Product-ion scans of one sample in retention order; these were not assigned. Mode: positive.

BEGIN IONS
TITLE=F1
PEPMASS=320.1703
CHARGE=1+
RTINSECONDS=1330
100.0073 7
100.0462 100
100.9965 14
101.0669 7
111.8904 15
125.0574 55
172.9281 20
180.9167 7
181.0883 12
202.9149 8
END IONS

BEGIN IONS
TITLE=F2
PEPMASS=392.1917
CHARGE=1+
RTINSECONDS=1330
100.0476 100
119.0829 21
154.0747 19
158.9268 35
175.0705 14
182.9087 41
203.8482 27
217.9341 22
226.9031 50
261.8805 19
END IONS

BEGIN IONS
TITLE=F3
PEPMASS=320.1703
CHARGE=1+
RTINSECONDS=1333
100.0468 100
101.0540 38
111.0385 50
140.9059 48
148.0600 36
152.8943 42
155.0461 30
202.9059 35
203.2493 31
220.9176 34
END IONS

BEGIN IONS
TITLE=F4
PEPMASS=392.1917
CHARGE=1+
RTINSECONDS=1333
100.0456 100
108.0841 40
112.9917 50
119.0878 22
136.9334 36
138.9091 22
173.0971 41
176.8832 16
214.8611 12
231.0831 15
END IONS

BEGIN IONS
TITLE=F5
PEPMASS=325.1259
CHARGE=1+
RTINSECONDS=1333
114.9817 19
128.8761 6
140.9138 28
152.9005 32
153.8951 9
162.9100 9
182.9074 31
202.9084 100
280.1989 12
292.7821 7
END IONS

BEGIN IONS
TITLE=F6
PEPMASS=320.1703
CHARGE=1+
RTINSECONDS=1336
100.0482 76
101.0459 30
109.0175 17
131.0834 39
147.0833 34
158.9103 35
180.9543 14
200.9191 12
202.9084 100
248.9885 12
END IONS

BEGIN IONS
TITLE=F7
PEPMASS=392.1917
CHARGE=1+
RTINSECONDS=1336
100.0489 100
107.0828 54
126.0948 30
175.1026 42
192.0951 23
209.0877 32
212.8905 31
214.8651 33
232.9005 26
232.9392 28
END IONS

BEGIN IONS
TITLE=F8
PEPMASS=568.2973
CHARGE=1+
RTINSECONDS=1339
100.0462 100
107.0806 10
117.0553 43
234.0731 25
241.0899 9
247.0897 13
343.1550 12
456.2319 7
467.2747 14
513.2021 13
END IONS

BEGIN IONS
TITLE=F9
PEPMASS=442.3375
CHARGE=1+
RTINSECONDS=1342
111.0414 43
117.0833 100
168.0694 37
188.1111 24
221.1118 34
232.8673 52
272.7583 22
279.1477 38
314.8043 22
350.1336 19
END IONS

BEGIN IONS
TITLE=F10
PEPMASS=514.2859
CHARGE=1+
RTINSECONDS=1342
100.0463 100
117.0623 13
215.1136 14
218.9438 57
219.0827 61
240.8418 16
338.7926 19
349.7660 24
399.8641 16
508.2612 13
END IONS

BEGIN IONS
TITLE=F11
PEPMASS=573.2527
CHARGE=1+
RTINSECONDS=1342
105.0588 47
140.0704 44
213.1300 28
325.1308 23
343.1275 35
360.7993 31
409.2748 25
413.1856 79
437.8288 62
573.2496 100
END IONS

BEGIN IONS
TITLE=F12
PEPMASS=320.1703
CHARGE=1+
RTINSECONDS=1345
100.0466 100
113.9588 14
116.0643 37
123.8936 15
127.0260 20
140.9514 17
143.0815 12
151.0063 22
190.0906 12
202.9031 24
END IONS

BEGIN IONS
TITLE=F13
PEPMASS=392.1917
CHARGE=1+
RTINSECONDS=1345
100.0469 100
101.0489 12
172.8480 32
179.0670 33
182.0950 12
205.1001 21
222.8608 28
232.8646 24
260.9074 34
291.8350 11
END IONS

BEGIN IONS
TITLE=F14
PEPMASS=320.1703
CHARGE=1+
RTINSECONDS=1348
100.0474 100
103.9490 15
125.0530 49
130.0669 26
140.9537 29
151.8980 14
162.8316 10
163.1234 11
185.0939 12
202.9062 45
END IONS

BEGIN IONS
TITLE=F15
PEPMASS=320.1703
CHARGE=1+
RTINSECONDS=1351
100.0457 86
100.9380 22
120.0836 36
120.9658 21
125.0627 100
128.9479 22
140.9179 22
184.8966 35
202.9079 63
222.1004 55
END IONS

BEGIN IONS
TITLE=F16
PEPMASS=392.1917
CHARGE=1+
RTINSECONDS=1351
100.0493 100
101.0486 34
102.1262 16
126.9597 44
137.0081 16
149.0227 32
154.8704 53
254.8430 27
258.9073 30
304.8660 20
END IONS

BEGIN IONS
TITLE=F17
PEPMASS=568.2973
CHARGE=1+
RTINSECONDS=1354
100.0442 100
101.0481 16
153.0515 21
213.1089 16
219.0056 15
283.0759 6
415.7955 6
429.7907 9
446.7245 8
466.2883 15
END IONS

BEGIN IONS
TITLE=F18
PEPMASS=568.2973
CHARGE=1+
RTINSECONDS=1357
100.0462 100
101.0530 28
111.0427 24
125.0549 25
137.1003 22
146.0466 29
233.0867 22
274.1058 14
315.1488 12
381.1515 16
END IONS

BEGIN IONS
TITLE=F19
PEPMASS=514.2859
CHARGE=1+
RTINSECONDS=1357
100.0491 100
148.0389 29
159.0691 57
199.1348 19
201.1145 21
246.1513 21
278.8706 26
336.7793 21
338.1820 67
416.7926 19
END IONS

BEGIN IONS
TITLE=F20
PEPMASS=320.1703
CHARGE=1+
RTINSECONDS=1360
100.0458 100
125.0592 58
151.0069 21
153.0514 20
156.1104 19
173.0608 19
184.9045 19
198.8803 31
202.9104 24
220.9199 86
END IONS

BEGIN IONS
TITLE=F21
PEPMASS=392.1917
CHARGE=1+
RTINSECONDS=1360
100.0465 100
101.0515 46
165.9073 46
169.1197 12
190.9434 29
208.8407 22
213.1242 36
217.0854 20
292.8520 12
360.2037 13
END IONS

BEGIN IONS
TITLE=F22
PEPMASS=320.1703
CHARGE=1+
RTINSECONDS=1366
100.0461 100
100.0923 7
117.0018 5
145.0607 7
147.0914 7
167.8429 14
202.9077 10
212.8683 8
265.7899 5
278.1488 5
END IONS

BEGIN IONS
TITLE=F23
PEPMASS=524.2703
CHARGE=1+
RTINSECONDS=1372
100.0470 89
111.0450 24
139.0696 29
177.0539 21
209.1338 21
245.0858 100
247.1117 41
375.1528 28
404.7960 21
406.1794 22
END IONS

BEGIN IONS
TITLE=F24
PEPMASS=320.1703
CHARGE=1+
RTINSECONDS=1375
100.0495 100
101.0518 22
117.0254 13
129.0404 19
132.9192 28
155.0899 19
202.9070 19
220.9222 19
242.8745 33
255.8567 14
END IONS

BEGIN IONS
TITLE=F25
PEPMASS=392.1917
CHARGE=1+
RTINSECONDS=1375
100.0467 100
152.9028 26
179.0553 51
196.9283 16
210.0916 17
230.8412 17
232.8713 14
245.0642 18
291.8278 21
293.8390 22
END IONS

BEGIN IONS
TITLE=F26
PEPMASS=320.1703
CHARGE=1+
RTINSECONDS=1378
100.0499 100
101.0511 8
113.9202 8
148.9284 17
156.9376 7
170.8647 18
178.9122 8
202.9110 34
245.0392 8
256.8315 12
END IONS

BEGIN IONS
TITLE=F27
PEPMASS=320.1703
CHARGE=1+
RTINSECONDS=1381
100.0471 100
101.0448 23
125.0550 7
158.8867 8
181.0402 10
184.8998 13
198.8912 9
202.9014 10
215.8703 6
232.8668 10
END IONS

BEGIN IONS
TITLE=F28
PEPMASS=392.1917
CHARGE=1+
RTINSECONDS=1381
100.0456 100
101.0506 39
179.0835 13
198.8880 26
205.0311 18
261.0951 13
264.7033 18
276.9207 14
294.8445 29
305.1478 16
END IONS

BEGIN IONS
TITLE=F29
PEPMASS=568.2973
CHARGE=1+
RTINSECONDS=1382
100.0480 100
101.0531 11
102.0607 11
113.0573 15
125.0613 15
133.0864 13
242.0888 12
347.9443 8
372.7661 13
545.0814 15
END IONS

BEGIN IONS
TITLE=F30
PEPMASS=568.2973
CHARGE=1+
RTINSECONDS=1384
100.0473 100
107.0435 7
125.0609 16
127.0399 12
241.1210 7
253.0767 7
280.8260 5
352.2228 5
450.1628 10
473.7610 5
END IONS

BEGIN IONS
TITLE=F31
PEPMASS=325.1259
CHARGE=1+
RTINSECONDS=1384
106.0626 17
116.8866 15
123.0398 23
150.8882 9
152.0365 20
166.8529 14
202.9038 100
215.0894 6
222.8799 12
232.8768 7
END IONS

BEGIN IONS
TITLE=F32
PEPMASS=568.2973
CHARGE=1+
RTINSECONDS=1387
100.0457 100
101.0461 16
125.0142 16
149.0416 9
239.0197 8
366.1022 10
367.7989 15
404.6797 10
463.7163 10
532.2449 9
END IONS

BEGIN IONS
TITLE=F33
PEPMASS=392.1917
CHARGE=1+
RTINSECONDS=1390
100.0458 100
125.0570 26
135.0368 41
221.8132 9
224.8469 10
232.8720 15
238.9515 31
256.8195 15
276.8150 31
282.1663 26
END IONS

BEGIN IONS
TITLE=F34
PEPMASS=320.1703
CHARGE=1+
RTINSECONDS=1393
100.0491 100
100.9299 31
101.0299 7
101.0475 6
125.0516 42
130.8834 10
140.9201 18
162.9938 10
168.0780 20
267.1584 8
END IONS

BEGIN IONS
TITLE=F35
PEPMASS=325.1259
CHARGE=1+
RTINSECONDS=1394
136.8745 100
140.9527 15
144.9285 20
156.8603 23
162.9100 18
194.9593 23
202.8986 28
214.8292 14
238.8587 33
238.8963 16
END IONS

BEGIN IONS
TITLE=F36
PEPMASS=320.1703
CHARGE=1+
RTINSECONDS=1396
100.0468 100
108.0378 21
112.9620 31
116.9295 18
128.0667 51
129.0688 19
140.9545 17
172.8632 18
185.8846 24
202.9016 15
END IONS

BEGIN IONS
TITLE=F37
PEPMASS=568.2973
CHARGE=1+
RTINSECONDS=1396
100.0493 100
100.1233 9
112.0475 6
133.1003 5
186.0547 19
208.9777 11
283.0827 10
325.1251 16
381.7407 5
407.8999 10
END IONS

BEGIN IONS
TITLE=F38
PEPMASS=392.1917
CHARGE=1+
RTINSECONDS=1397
100.0475 100
100.9894 56
128.0653 21
129.0692 40
220.9143 35
254.0796 35
274.8936 27
306.8574 30
310.0768 22
379.2627 26
END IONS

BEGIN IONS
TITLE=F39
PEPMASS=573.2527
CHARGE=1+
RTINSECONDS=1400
146.9833 4
162.0626 7
253.1082 8
272.1305 10
343.1416 13
344.1449 4
485.1933 4
501.2424 4
502.2362 7
573.2489 100
END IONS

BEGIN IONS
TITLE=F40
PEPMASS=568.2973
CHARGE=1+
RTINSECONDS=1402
100.0474 100
101.0494 14
103.0775 18
183.0939 10
191.0656 13
199.0962 9
207.1341 12
339.1101 10
489.2419 14
541.7188 9
END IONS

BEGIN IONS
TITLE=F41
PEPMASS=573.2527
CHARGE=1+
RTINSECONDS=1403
112.0521 6
151.0678 7
151.1075 9
271.1177 8
343.1396 17
344.1473 14
347.8765 11
397.7527 7
501.2246 15
573.2490 100
END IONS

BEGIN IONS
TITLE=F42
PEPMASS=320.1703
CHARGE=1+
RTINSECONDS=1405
100.0483 100
101.0302 17
101.0568 25
106.9672 10
113.0325 21
140.9179 15
142.9268 31
159.8879 23
172.0344 19
182.9252 9
END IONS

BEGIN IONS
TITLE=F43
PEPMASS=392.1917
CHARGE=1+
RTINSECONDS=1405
100.0452 100
100.1200 11
101.0181 14
101.0591 29
145.0957 15
149.8454 12
158.9725 44
188.9285 14
271.8103 22
274.8414 18
END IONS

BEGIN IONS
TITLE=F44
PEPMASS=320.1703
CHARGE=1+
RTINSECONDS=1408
100.0457 100
101.0580 29
117.0684 13
123.0748 27
125.0578 26
130.8848 31
192.8622 15
202.9050 37
207.0430 12
209.0133 18
END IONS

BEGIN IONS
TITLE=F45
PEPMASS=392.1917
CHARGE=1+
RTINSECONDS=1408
100.0449 100
100.9236 19
101.0480 22
112.8654 17
140.9189 24
153.8998 17
212.8523 10
246.9004 17
270.8250 11
320.8459 17
END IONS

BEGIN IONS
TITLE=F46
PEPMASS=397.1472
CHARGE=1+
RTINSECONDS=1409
107.0870 93
115.0786 51
121.0335 54
136.9320 47
164.9297 44
197.8645 52
234.8696 82
242.1501 39
250.0891 76
265.0798 100
END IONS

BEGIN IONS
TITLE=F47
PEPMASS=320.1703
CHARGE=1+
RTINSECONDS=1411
100.0468 100
106.0357 12
114.9781 13
125.0556 7
128.8938 9
171.0602 11
172.8583 7
175.1129 12
202.9104 10
220.9155 11
END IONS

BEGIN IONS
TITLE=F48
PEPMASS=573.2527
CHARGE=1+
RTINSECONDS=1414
113.0549 3
140.0578 5
235.1643 5
271.1184 7
343.1379 35
344.1385 16
485.2027 12
501.2287 28
502.2359 16
573.2518 100
END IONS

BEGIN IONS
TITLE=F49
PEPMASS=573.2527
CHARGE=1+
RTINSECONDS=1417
162.0594 6
179.0658 5
235.0998 6
271.1104 3
325.1149 5
343.1367 48
344.1395 6
501.2270 7
502.2317 6
573.2571 100
END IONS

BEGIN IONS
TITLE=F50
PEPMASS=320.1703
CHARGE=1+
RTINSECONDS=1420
100.0480 100
101.0535 7
114.0652 19
125.0556 20
150.8355 9
156.1015 9
159.9279 14
186.9101 21
202.9088 44
220.9281 6
END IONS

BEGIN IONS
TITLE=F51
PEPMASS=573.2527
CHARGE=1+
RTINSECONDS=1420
152.0778 3
253.1004 4
271.1177 3
343.1357 44
344.1436 8
345.1387 3
422.7822 2
485.2253 3
501.2296 11
573.2495 100
END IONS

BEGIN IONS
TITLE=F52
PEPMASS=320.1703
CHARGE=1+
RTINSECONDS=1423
100.0477 100
101.0543 18
112.1074 14
125.0547 18
149.0558 21
155.0761 22
184.8922 23
202.9115 44
220.9165 34
220.9629 13
END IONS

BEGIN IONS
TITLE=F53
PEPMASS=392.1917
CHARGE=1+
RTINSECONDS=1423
100.0476 100
111.0797 11
148.0354 19
152.1327 14
188.8518 18
199.1036 15
209.7915 11
260.9079 11
286.8587 10
292.8591 29
END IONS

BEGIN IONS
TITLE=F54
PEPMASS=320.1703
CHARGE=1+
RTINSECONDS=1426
100.0486 100
100.9937 8
130.8683 10
140.9559 4
143.0464 7
144.9097 8
173.8977 6
176.8785 12
187.9344 5
227.9284 6
END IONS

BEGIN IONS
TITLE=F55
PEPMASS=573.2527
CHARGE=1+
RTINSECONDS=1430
271.1052 4
325.1299 3
343.1360 31
344.1363 5
345.1397 4
385.1754 2
501.2289 13
502.2397 5
503.2319 2
573.2524 100
END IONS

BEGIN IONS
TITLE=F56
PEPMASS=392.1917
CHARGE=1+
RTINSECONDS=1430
100.0055 12
100.0430 100
101.0535 14
125.8347 12
128.0438 21
133.0298 19
136.0593 31
140.9124 42
198.8914 11
321.1922 11
END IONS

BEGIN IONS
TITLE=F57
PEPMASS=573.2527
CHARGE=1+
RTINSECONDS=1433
144.0773 3
153.0447 3
253.1066 6
271.1146 8
343.1369 35
344.1387 8
485.2010 3
501.2359 21
502.2253 3
573.2519 100
END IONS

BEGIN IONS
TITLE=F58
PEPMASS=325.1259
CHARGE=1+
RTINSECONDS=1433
101.0317 18
105.0707 27
119.0834 36
119.9172 28
128.9634 38
135.0390 45
176.9104 27
192.8874 21
199.9941 20
202.9013 100
END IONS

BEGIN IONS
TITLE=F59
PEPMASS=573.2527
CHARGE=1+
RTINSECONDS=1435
141.0889 1
191.0380 1
325.1236 2
343.1375 21
344.1465 6
457.1988 2
501.2250 15
502.2412 6
503.2448 1
573.2493 100
END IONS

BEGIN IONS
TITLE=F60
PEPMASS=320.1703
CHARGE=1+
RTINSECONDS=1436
100.0469 100
101.0489 53
107.0853 13
109.0258 13
134.8909 48
140.9584 30
158.8903 25
171.0056 28
184.8930 66
202.9010 15
END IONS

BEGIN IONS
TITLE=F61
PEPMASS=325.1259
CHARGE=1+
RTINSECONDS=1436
120.8797 36
128.0621 100
131.0870 26
152.9288 25
166.9532 66
174.1243 63
202.9041 40
220.9216 26
222.9106 29
253.1763 48
END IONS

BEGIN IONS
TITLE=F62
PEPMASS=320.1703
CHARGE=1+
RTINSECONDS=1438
100.0454 100
101.0550 39
101.9185 16
112.9012 17
128.9461 17
137.9715 31
158.8987 30
184.8929 18
202.9142 34
217.0402 19
END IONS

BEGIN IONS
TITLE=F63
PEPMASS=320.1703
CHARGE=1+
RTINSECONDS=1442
100.0483 100
102.0911 25
113.9125 16
118.9159 30
125.0625 22
158.0585 16
160.9075 49
175.1141 10
202.9047 28
214.8658 13
END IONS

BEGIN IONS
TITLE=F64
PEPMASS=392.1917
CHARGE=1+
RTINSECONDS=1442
100.0462 100
132.0731 22
135.0668 18
135.0872 12
155.0249 37
161.9056 15
188.9502 15
214.8588 39
248.8982 14
248.9331 16
END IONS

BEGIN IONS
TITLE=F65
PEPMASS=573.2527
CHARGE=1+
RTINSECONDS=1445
100.9881 2
271.1167 3
272.1182 2
325.1308 1
343.1392 32
344.1424 5
485.2002 1
501.2286 16
502.2302 3
573.2510 100
END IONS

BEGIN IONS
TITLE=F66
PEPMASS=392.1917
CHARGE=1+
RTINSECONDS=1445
100.0437 100
103.0001 6
129.0704 8
144.9231 12
157.9014 7
162.8307 6
179.0934 12
183.0987 22
232.8704 11
269.1465 12
END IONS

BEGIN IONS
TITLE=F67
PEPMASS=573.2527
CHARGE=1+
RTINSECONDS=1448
253.1048 4
271.1162 4
343.1376 32
344.1392 4
345.1471 5
485.1998 2
501.2318 14
502.2331 3
503.2441 1
573.2541 100
END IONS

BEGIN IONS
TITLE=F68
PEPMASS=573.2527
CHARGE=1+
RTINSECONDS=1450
161.0571 1
253.1117 2
271.1128 4
325.1284 4
343.1365 32
344.1375 4
485.2068 2
501.2284 18
502.2319 4
573.2506 100
END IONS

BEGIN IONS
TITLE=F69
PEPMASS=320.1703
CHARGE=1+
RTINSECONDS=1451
100.0483 100
111.0831 18
120.0839 27
134.8804 27
156.8983 33
180.9185 26
202.9143 43
205.0784 30
232.8637 19
259.7532 18
END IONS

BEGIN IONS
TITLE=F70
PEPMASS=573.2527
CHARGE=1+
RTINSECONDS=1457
158.0845 1
253.1036 1
271.1129 3
343.1364 29
344.1433 6
345.1426 1
429.1754 2
501.2286 15
502.2389 5
573.2540 100
END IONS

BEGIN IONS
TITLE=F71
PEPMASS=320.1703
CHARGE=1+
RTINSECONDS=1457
100.0444 48
110.0644 38
123.0598 19
125.0576 86
130.9051 39
170.8610 24
198.8960 26
200.9296 100
202.9146 28
220.9150 33
END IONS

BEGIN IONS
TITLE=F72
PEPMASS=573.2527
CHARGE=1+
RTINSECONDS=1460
271.1143 4
326.0947 2
343.1355 38
344.1407 6
458.1961 1
485.2010 2
486.2000 2
501.2333 14
502.2407 4
573.2527 100
END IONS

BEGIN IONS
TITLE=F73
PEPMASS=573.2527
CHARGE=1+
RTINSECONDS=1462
253.1023 1
271.1194 4
272.1188 1
325.1266 2
343.1380 24
344.1440 4
457.2143 1
501.2301 15
502.2384 6
573.2526 100
END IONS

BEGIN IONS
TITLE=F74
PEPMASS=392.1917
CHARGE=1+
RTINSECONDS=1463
100.0483 100
181.0743 22
202.9277 28
205.0837 21
226.8457 54
239.0931 19
240.8489 21
258.8617 22
286.7862 34
301.7841 31
END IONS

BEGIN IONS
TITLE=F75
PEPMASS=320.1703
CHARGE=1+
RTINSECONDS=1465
100.0502 100
125.0531 52
132.9690 43
148.8952 32
152.9074 33
184.9018 28
202.9003 37
240.0287 36
276.0039 55
277.0021 30
END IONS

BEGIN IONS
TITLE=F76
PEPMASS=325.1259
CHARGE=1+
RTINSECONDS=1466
134.9064 50
158.0252 98
189.1260 72
194.8758 29
202.9085 100
207.0261 51
215.8728 52
220.9182 41
232.1276 30
262.1365 26
END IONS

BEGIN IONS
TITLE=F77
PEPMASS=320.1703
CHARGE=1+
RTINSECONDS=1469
100.0476 100
102.9134 28
111.0021 19
122.0459 27
159.9010 23
165.0006 34
182.9086 18
202.9030 40
213.8503 19
240.0457 23
END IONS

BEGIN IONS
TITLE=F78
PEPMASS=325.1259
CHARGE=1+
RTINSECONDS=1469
106.0714 53
116.0581 91
154.9554 100
165.0754 46
174.8741 31
181.0912 62
188.9210 42
197.0975 26
202.9038 42
222.0921 31
END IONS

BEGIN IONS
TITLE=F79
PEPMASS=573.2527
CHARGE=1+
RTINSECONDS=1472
271.1150 6
325.1245 5
343.1356 40
344.1424 4
345.1459 2
350.8206 2
485.2033 2
501.2363 16
502.2274 4
573.2515 100
END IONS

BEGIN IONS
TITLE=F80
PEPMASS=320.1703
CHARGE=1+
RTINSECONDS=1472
100.0492 100
116.9976 35
125.0557 29
128.0242 42
133.9220 38
135.0826 19
158.9718 31
174.8521 45
250.0839 29
275.0125 18
END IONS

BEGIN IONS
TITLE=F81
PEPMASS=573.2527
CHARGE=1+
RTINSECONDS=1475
271.1142 6
280.8155 2
325.1253 2
343.1361 36
344.1380 2
345.1530 1
429.2033 2
501.2335 18
502.2334 6
573.2541 100
END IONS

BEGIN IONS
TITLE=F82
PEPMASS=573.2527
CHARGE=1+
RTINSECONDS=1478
253.1052 2
271.1178 4
325.1180 4
326.1308 1
343.1348 30
344.1366 7
429.2105 1
501.2307 12
502.2386 5
573.2517 100
END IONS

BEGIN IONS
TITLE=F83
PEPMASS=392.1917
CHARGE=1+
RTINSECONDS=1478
100.0482 100
101.0517 23
103.0363 24
133.8725 35
146.0585 53
157.0909 43
168.0703 29
169.1018 29
197.1362 22
302.8026 16
END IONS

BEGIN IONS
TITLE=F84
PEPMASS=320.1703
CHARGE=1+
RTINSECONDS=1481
100.0440 38
132.8783 44
157.0218 100
159.9316 36
165.0699 29
184.9096 43
202.9060 54
229.0461 28
248.1457 35
265.0190 33
END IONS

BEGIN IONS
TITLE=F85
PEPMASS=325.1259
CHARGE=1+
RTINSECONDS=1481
105.0707 100
114.0470 33
127.0549 44
129.0753 40
134.8844 31
191.0843 39
195.0230 34
202.9117 49
220.9052 43
248.9933 47
END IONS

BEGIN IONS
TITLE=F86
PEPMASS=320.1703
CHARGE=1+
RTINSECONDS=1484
100.0467 100
125.0544 45
125.0854 13
150.0699 5
158.9778 21
168.9081 6
171.0627 6
200.8754 4
202.9113 41
220.9155 15
END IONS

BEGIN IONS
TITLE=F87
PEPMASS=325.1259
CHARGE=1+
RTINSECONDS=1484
102.9165 15
118.0743 33
120.9731 36
125.9282 11
140.9420 43
146.8512 12
150.0560 38
178.0770 34
200.9312 21
202.9046 100
END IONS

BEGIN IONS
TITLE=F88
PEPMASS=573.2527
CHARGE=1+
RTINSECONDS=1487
101.0575 2
253.0995 4
271.1187 7
325.1225 2
343.1383 39
344.1418 7
485.1850 3
501.2294 21
502.2378 5
573.2518 100
END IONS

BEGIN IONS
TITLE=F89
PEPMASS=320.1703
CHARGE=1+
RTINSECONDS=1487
100.0471 100
125.0619 48
182.9049 27
189.1343 35
202.9112 35
214.9808 27
229.0799 29
232.8781 33
240.8366 19
273.2174 33
END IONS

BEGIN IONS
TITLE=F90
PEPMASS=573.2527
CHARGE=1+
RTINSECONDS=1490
271.1154 6
272.1102 2
343.1372 34
344.1412 9
429.1968 1
485.2064 1
501.2325 12
502.2357 4
502.3764 1
573.2517 100
END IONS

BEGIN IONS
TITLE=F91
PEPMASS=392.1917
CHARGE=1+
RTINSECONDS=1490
100.0478 100
151.1234 13
164.9057 11
175.1086 5
181.1018 13
206.9111 13
211.1158 9
215.8806 6
233.1068 5
292.8438 8
END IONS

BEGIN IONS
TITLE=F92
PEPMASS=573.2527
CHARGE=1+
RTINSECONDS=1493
253.1022 1
254.1016 1
271.1153 8
325.1154 1
343.1346 30
344.1446 5
457.1984 2
501.2265 13
502.2337 6
573.2512 100
END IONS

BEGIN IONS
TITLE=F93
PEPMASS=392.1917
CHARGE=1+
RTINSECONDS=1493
100.0449 100
214.8562 38
215.8682 19
216.9128 16
228.9200 17
273.7515 67
274.8413 29
285.2570 19
288.2597 20
292.8477 32
END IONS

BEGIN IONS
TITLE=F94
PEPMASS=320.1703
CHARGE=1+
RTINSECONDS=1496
100.0481 100
111.0438 29
129.0147 31
129.8810 19
150.8846 20
161.0647 20
166.9201 29
202.9051 45
220.9161 40
233.8724 27
END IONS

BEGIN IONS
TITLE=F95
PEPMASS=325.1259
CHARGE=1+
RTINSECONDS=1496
105.0636 18
120.8809 43
127.9977 33
130.9809 18
159.0789 17
164.9135 33
171.1170 30
202.9083 100
204.8984 41
220.9197 34
END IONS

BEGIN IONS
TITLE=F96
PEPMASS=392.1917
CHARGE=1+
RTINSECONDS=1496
100.0459 100
104.0701 40
193.8588 25
201.1236 10
206.0586 24
216.8942 29
229.0737 16
274.8235 11
292.8425 8
305.1629 8
END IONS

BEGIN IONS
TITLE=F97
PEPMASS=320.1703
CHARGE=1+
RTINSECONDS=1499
100.0478 100
100.1297 14
101.0455 68
116.9306 16
119.0838 12
125.0552 27
140.9144 24
172.9646 17
220.9212 23
249.9051 10
END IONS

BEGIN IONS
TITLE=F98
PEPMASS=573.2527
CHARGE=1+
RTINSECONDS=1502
253.1000 3
271.1121 2
272.1218 2
343.1367 31
344.1357 7
413.1843 2
429.2175 2
501.2293 13
502.2346 4
573.2500 100
END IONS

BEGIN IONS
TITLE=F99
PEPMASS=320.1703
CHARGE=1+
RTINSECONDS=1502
100.0484 100
100.9854 32
125.0585 63
126.0635 25
145.0948 35
150.0498 29
164.0166 40
194.0847 36
202.9152 39
250.0549 27
END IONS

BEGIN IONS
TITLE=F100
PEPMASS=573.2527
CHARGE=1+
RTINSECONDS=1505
271.1140 3
325.1316 1
343.1351 37
344.1360 4
485.1967 3
486.1944 1
501.2261 13
502.2294 5
529.2223 1
573.2504 100
END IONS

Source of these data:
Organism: Homo sapiens
Acquired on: 6530 QTOF
Sample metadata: time: 3 h
Title: sildenafil human invitro metabolites as time
